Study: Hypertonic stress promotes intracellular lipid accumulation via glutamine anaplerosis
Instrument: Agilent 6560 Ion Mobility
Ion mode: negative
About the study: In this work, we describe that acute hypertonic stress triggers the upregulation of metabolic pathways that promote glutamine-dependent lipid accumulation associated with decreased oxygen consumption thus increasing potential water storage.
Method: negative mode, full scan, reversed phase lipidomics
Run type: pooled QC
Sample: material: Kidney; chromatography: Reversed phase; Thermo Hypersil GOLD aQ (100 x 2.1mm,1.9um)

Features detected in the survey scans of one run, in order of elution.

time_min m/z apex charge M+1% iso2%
21.31 226.997 1.9e4 - - -
21.31 254.993 1.3e4 - - -
21.31 387.202 8.4e3 - - -
21.33 313.006 1.4e4 - - -
21.34 297.002 1.4e4 - - -
21.34 949.061 1.1e4 - - -
21.36 242.992 1.5e4 - - -
21.36 1195.080 7.8e3 - - -
21.38 381.009 1.5e4 - - -
21.39 251.001 1.1e4 - - -
21.41 403.012 1.5e4 - - -
21.41 549.024 1.5e4 - - -
21.41 279.003 1.2e4 - - -
21.41 369.034 1.1e4 - - -
21.41 218.997 9.9e3 - - -
21.43 252.991 1.1e4 - - -
21.43 311.004 9.6e3 - - -
21.43 253.009 8.7e3 - - -
21.44 263.004 1.2e4 - - -
21.44 170.987 8.9e3 - - -
21.46 269.001 1.9e4 - - -
21.46 244.995 1.3e4 - - -
21.48 231.000 1.2e4 - - -
21.49 297.004 1.1e4 - - -
21.49 207.004 8.9e3 - - -
21.49 178.994 8.2e3 - - -
21.51 224.998 1.4e4 - - -
21.53 1057.069 1.0e4 - - -
21.54 677.036 1.4e4 - - -
21.56 373.010 2.3e4 - - -
21.56 303.004 1.4e4 - - -
21.56 271.005 1.2e4 - - -
21.56 250.994 1.1e4 - - -
21.56 232.985 9.9e3 - - -
21.58 307.003 1.8e4 - - -
21.58 254.988 1.5e4 - - -
21.58 257.003 1.3e4 - - -
21.58 155.071 1.2e4 - - -
21.59 242.989 1.5e4 - - -
21.59 305.008 1.3e4 - - -
